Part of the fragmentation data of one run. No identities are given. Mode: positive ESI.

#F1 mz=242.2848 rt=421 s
strong (>30%): 242.286
medium (5-30%): 224.982 195.019 177.130 173.981 84.959 197.004 74.932 151.143 183.101
weak (<5%): 194.989

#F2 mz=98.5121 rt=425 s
strong (>30%): 87.007 96.008 97.011
medium (5-30%): 75.943

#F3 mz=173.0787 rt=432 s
strong (>30%): 173.078
medium (5-30%): 131.927 131.093 151.946 167.973
weak (<5%): 155.100 155.975 149.931

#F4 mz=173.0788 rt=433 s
strong (>30%): 173.078
medium (5-30%): 149.939 150.018
weak (<5%): 169.955 116.054 90.903 148.969 150.967 154.969 165.973 115.075

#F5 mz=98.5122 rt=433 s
strong (>30%): 98.514
medium (5-30%): 96.510

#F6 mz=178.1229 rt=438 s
strong (>30%): 178.120
medium (5-30%): 119.048 118.084 137.923 155.966
weak (<5%): 107.071

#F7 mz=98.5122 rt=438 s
strong (>30%): 96.009 87.005 86.006 95.011 88.022 88.954

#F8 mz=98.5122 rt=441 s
strong (>30%): 87.006 96.009 78.000 97.008

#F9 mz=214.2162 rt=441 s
strong (>30%): 214.217
medium (5-30%): 172.958 172.979 175.042
weak (<5%): 191.971 212.144 167.952 169.954 140.141 168.137 131.926 132.957 144.032 155.975

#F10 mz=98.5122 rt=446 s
strong (>30%): 87.005 96.010
medium (5-30%): 87.061 87.104

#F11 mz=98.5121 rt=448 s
strong (>30%): 96.011 87.004 97.007
medium (5-30%): 86.009 95.012

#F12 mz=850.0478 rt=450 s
strong (>30%): 808.000 850.050
medium (5-30%): 809.004 451.952 675.968 320.922 356.247 544.971 318.920 391.945 807.902 656.260 676.985 807.852

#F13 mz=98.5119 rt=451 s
strong (>30%): 87.003 96.009
medium (5-30%): 86.001 94.013

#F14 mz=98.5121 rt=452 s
strong (>30%): 87.004 95.030
medium (5-30%): 88.954 80.013 97.010 96.013

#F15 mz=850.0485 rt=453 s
strong (>30%): 808.002 850.052
medium (5-30%): 809.006 675.986 245.941 339.939 562.603 248.922 605.886 649.039 655.991 212.139 366.122 563.967

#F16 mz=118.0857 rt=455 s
strong (>30%): 118.087
medium (5-30%): 94.945

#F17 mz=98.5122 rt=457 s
strong (>30%): 96.009 87.008 95.006 97.011 95.030

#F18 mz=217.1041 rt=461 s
strong (>30%): 217.106
medium (5-30%): 121.102 135.927 188.976 192.982 139.148 194.101 193.961 106.027 201.030 151.937 175.962 177.014 176.023

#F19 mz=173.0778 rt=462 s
strong (>30%): 173.077
medium (5-30%): 149.942 131.933 153.962 131.992 145.103 90.949 99.031 133.923 155.965 154.966 168.018 166.110
weak (<5%): 111.937

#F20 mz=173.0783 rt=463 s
strong (>30%): 173.078
medium (5-30%): 149.937 167.947 137.056
weak (<5%): 150.969 155.975 150.899 130.932 102.945 85.946 89.905 122.018 153.953

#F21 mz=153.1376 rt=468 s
strong (>30%): 153.140
medium (5-30%): 95.051 139.994

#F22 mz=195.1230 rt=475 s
strong (>30%): 135.049 173.106 126.962 185.033 136.957 184.087 172.975 155.976
medium (5-30%): 139.069 154.965 171.988 177.065 190.983 172.949

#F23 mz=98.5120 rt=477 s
strong (>30%): 96.010
medium (5-30%): 87.006 88.004

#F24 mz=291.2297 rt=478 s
strong (>30%): 291.229
medium (5-30%): 250.866 274.879 122.060 250.953 129.054 248.985 201.994 233.020 237.881 252.902 222.920 236.164 274.036

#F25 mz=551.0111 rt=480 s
strong (>30%): 526.983 537.000
medium (5-30%): 538.995 538.009 173.076 527.497 252.962 526.462 321.920 510.202 539.464 541.006 526.374 549.048

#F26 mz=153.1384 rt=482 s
strong (>30%): 153.140
medium (5-30%): 134.961 125.963

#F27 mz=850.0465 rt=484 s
strong (>30%): 808.003 850.040
medium (5-30%): 808.992 675.977 563.967 523.954 583.972
weak (<5%): 676.987 98.115 198.892 845.905 452.934 234.968 807.897

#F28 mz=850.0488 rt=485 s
strong (>30%): 808.000 850.052
medium (5-30%): 808.999 299.924 675.976 451.948 431.948 245.940 336.837 521.031 563.963 808.086 643.974 321.921

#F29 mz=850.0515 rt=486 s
strong (>30%): 808.004
medium (5-30%): 850.041 675.975 543.964 676.972 809.020 471.961 807.930 359.945
weak (<5%): 694.011 254.155 810.001

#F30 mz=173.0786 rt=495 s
strong (>30%): 173.079
medium (5-30%): 145.988 163.979 149.964 89.910 151.977 108.955 137.962 149.937 167.952 155.974

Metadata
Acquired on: maXis
Run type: blank
Data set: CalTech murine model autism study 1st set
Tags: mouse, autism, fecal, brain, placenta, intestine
